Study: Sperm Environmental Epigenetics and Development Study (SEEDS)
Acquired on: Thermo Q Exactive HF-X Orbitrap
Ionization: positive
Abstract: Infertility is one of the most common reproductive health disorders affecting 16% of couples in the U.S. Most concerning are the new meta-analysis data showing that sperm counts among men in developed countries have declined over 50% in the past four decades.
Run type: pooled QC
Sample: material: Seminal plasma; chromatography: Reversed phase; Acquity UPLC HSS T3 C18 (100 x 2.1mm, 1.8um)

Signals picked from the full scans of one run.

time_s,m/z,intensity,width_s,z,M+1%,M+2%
1001,95.5734,9.8e6,7,-,-,-
1001,461.2406,9.6e6,10,-,-,-
1001,109.1013,8.5e6,6,-,-,-
1001,386.2746,7.1e6,9,2,49,-
1001,365.3237,7.0e6,7,-,-,-
1001,459.2401,6.8e6,10,-,-,-
1001,435.3058,6.5e6,7,-,-,-
1001,85.3246,5.8e6,7,-,-,-
1001,81.0699,5.6e6,6,-,-,-
1001,95.5744,5.5e6,7,-,-,-
1001,462.2373,5.2e6,10,-,-,-
1001,123.1169,4.8e6,6,-,-,-
1001,85.3254,3.6e6,7,-,-,-
1001,486.2646,3.4e6,7,-,-,-
1001,137.1326,3.3e6,6,-,-,-
1001,463.2352,3.1e6,10,1,27,-
1001,439.2561,1.9e6,9,-,-,-
1001,455.3124,1.7e6,6,-,-,-
1001,416.2320,1.5e6,9,-,-,-
1001,83.0855,9.3e5,10,-,-,-
1001,94.0414,8.3e5,4,-,-,-
1004,691.5276,6.5e6,12,1,44,11
1007,167.9881,3.3e6,9,-,-,-
1009,122.9749,2.1e7,8,-,-,-
1009,121.9873,1.5e7,11,-,-,-
1012,457.3288,9.5e6,6,-,-,-
1012,813.6853,5.9e6,14,1,62,-
1012,122.9851,4.0e6,9,-,-,-
1012,435.8050,1.4e6,11,2,59,-
1012,434.3054,8.5e5,9,-,-,-
1013,393.2974,1.3e7,8,-,-,-
1013,395.3131,3.9e6,8,-,-,-
1013,835.6676,1.7e6,9,1,52,-
1015,121.9873,1.8e7,6,-,-,-
1015,151.0053,1.7e7,17,-,-,-
1015,157.0837,1.7e7,17,-,-,-
1016,167.9880,4.3e6,11,-,-,-
1021,121.9873,2.2e7,6,-,-,-
1021,157.0836,1.7e7,9,-,-,-
1021,341.3048,5.1e6,9,1,20,-
1021,339.2892,2.7e6,6,-,-,-
1021,603.5352,2.3e6,6,-,-,-
1021,645.5462,1.9e6,8,-,-,-
1021,662.5723,1.8e6,8,1,46,-
1021,850.6694,1.4e6,9,-,-,-
1021,427.2820,1.3e6,8,-,-,-
1021,74.1678,1.2e6,8,-,-,-
1023,192.0085,2.4e7,28,-,-,-
1023,827.7008,1.7e6,9,1,50,-
1023,627.5349,1.5e6,6,-,-,-
1024,104.1070,2.1e7,27,-,-,-
1026,679.4312,9.6e5,6,-,-,-
1027,145.1336,2.8e6,67,-,-,-
1027,167.9784,8.5e5,36,-,-,-
1029,151.0053,1.7e7,31,1,4,-
1029,167.9880,6.1e6,14,-,-,-
1032,192.0084,2.7e7,6,-,-,-
1032,801.6852,8.8e6,10,1,53,12
1032,603.5350,4.4e6,8,1,40,-
1032,337.2736,2.7e6,6,-,-,-
1032,638.5721,2.6e6,6,-,-,-
1032,71.5013,1.6e6,6,-,-,-
1032,823.6671,1.2e6,8,-,-,-
1033,153.0057,1.8e7,41,-,-,-
1033,815.7012,1.1e6,8,-,-,-
1035,104.1070,2.7e7,22,-,-,-
1035,419.3155,1.1e7,10,1,30,-
1035,149.0234,5.8e6,11,1,8,-
1035,163.0390,3.7e6,13,-,-,-
1035,859.6068,2.1e6,8,1,60,-
1035,501.3552,2.1e6,13,-,-,-
1035,521.2412,9.3e5,10,-,-,-
1035,110.3224,8.1e5,10,-,-,-
1037,121.9873,2.4e7,17,-,-,-
1037,181.0495,4.3e6,11,-,-,-
1037,168.9859,3.8e6,36,-,-,-
1038,173.0289,1.6e7,47,-,-,-
1038,485.3603,2.3e6,11,-,-,-
1038,219.1744,1.2e6,10,-,-,-
1040,455.3132,5.5e6,9,1,28,-
1040,693.5433,2.5e6,8,1,52,-
1043,857.7581,8.2e5,46,-,-,-
1045,74.0964,1.8e7,47,-,-,-
1045,158.9641,3.2e6,67,-,-,-
1045,569.4543,2.2e6,5,-,-,-
1046,675.5437,1.8e7,5,-,-,-
1048,834.6802,9.9e5,6,-,-,-
1049,166.9883,1.5e6,78,-,-,-
1051,153.0057,2.1e7,11,-,-,-
1051,176.9227,1.4e6,66,-,-,-
1052,701.5596,6.6e6,5,-,-,-
1052,644.5956,1.4e6,8,-,-,-
1056,166.9900,9.7e5,11,-,-,-
1057,469.3289,1.4e7,6,1,33,-
1057,185.0785,1.5e6,69,-,-,-
1059,153.0057,2.1e7,8,-,-,-
1059,157.0836,2.0e7,22,-,-,-
1059,693.5433,1.0e6,9,-,-,-
1060,815.7011,8.2e5,6,-,-,-
1062,123.9930,1.1e7,78,-,-,-
1062,163.0057,6.5e6,56,-,-,-
1062,447.3447,2.5e6,13,1,32,-
1063,669.5434,4.4e6,9,1,48,10
1063,167.9786,1.0e6,53,-,-,-
1065,670.6113,9.4e5,8,-,-,-
1067,118.1239,1.3e6,6,-,-,-
1071,725.5573,2.6e7,6,1,42,-
1071,184.0734,8.3e6,8,-,-,-
1071,380.7496,6.6e6,5,-,-,-
1071,396.7632,5.0e6,5,-,-,-
1071,379.2504,4.9e6,9,2,38,-
1074,87.0812,9.8e5,8,-,-,-
1076,121.9873,2.7e7,11,-,-,-
1076,579.5351,6.4e6,6,1,48,-
1076,313.2735,4.9e6,8,1,20,-
1076,614.5721,2.3e6,6,1,35,-
1078,815.7010,1.1e7,10,1,52,14
1078,341.3049,4.8e6,8,1,18,-
1078,837.6829,3.3e6,8,1,48,-
1081,153.0057,2.2e7,19,-,-,-
1081,159.9823,1.8e7,71,-,-,-
1081,151.0053,1.6e7,19,-,-,-
1081,367.3359,1.0e7,5,-,-,-
1082,670.6114,1.3e6,6,-,-,-
1085,806.5705,7.4e6,6,-,-,-
1087,104.1070,2.4e7,13,-,-,-
1087,134.9587,2.0e7,91,-,-,-
1087,717.5914,2.2e6,8,1,35,-
1087,166.9808,1.9e6,19,-,-,-
1089,129.0303,2.6e7,17,-,-,-
1089,201.0065,2.0e7,90,-,-,-
1089,173.0289,1.7e7,90,-,-,-
1089,96.0420,6.0e6,105,-,-,-
1089,782.5707,3.7e6,8,-,-,-
1090,478.3296,9.4e5,10,-,-,-
1092,560.5016,2.7e7,6,1,37,-
1092,758.5699,1.7e7,6,1,46,-
1092,780.5521,3.8e6,6,-,-,-
1097,645.5433,2.1e7,8,1,41,9
1097,605.5508,2.2e6,6,-,-,-
1097,341.3049,1.9e6,6,-,-,-
1097,339.2892,1.5e6,6,-,-,-
1098,159.9823,1.9e7,13,-,-,-
1103,167.9880,7.2e6,22,-,-,-
1103,784.5859,5.4e6,9,1,56,-
1103,806.5680,4.2e6,9,1,50,-
1104,153.0057,2.3e7,13,-,-,-
1104,731.6068,1.4e7,8,1,46,10
1104,753.5888,8.5e6,8,1,42,-
1106,792.5910,2.3e7,5,1,49,15
1106,724.5284,1.8e7,5,1,43,-
1106,184.0735,2.2e6,12,-,-,-
1108,734.5701,1.8e7,6,-,-,-
1108,814.5731,1.6e7,6,-,-,-
1108,772.5260,6.5e6,5,1,54,-
1108,553.4597,2.0e6,8,-,-,-
1108,91.0543,1.8e6,8,-,-,-
1108,658.6114,1.6e6,9,-,-,-
1108,109.1013,9.4e5,6,-,-,-
1109,750.5437,2.6e7,5,1,48,11
1109,855.7421,4.7e6,8,1,61,-
1109,381.2975,1.4e6,8,-,-,-
1111,353.2660,9.1e5,6,-,-,-
1112,123.9930,1.1e7,24,-,-,-
1114,153.0057,2.7e7,11,-,-,-
1114,129.0303,2.6e7,6,-,-,-
1114,151.0053,1.8e7,19,-,-,-
1115,760.5856,2.6e7,6,1,45,12
1115,782.5677,1.2e7,6,1,43,-
1117,134.9587,2.2e7,19,-,-,-
1117,159.9823,2.0e7,19,-,-,-
1117,130.9796,1.4e7,102,-,-,-
1117,123.9828,1.3e7,105,-,-,-
1119,157.0836,1.9e7,17,-,-,-
1119,585.4493,2.6e6,6,-,-,-
1120,133.0347,1.5e7,30,-,-,-
1122,726.5438,2.4e6,8,-,-,-
1125,744.5544,2.4e6,6,-,-,-
1125,166.9883,1.9e6,35,-,-,-
1125,808.5834,1.8e6,10,-,-,-
1128,786.6015,4.8e6,11,1,47,13
1130,778.6175,9.3e6,5,1,41,-
1131,588.5331,5.7e6,8,-,-,-
1133,157.0836,2.0e7,11,-,-,-
1133,167.9790,1.2e6,62,-,-,-
1133,168.9760,1.0e6,51,-,-,-
1135,101.0962,2.4e7,68,-,-,-
1135,159.9823,2.2e7,19,-,-,-
1135,133.0347,2.0e7,14,-,-,-
1135,123.9930,1.2e7,19,-,-,-
1136,702.5440,8.5e6,6,-,-,-
1138,724.5260,3.7e6,6,-,-,-
1141,526.3143,8.5e5,11,-,-,-
1143,663.4542,1.7e7,6,1,43,-
1143,812.6172,3.4e6,8,-,-,-
1144,759.6381,2.2e7,6,1,42,11
1144,765.3796,2.0e6,6,-,-,-
1144,184.0735,1.9e6,6,-,-,-
1144,120.9770,1.5e6,41,-,-,-
1146,167.9879,1.0e7,11,-,-,-
1146,781.6201,8.4e6,6,1,45,-
1146,408.7815,1.9e6,6,-,-,-
1146,408.2822,1.9e6,6,-,-,-
1146,407.2820,1.8e6,6,-,-,-
1146,728.5596,1.4e6,11,-,-,-
1146,424.2953,1.1e6,6,-,-,-
1146,168.9764,1.1e6,26,-,-,-
1154,150.9701,1.7e6,56,-,-,-
1155,133.0347,2.5e7,24,-,-,-
1155,123.9828,1.8e7,43,-,-,-
1157,672.6272,4.3e6,9,1,50,-
1160,788.6174,3.1e6,8,1,44,-
1160,785.6541,2.1e6,11,1,52,-
1162,746.5704,2.5e6,6,-,-,-
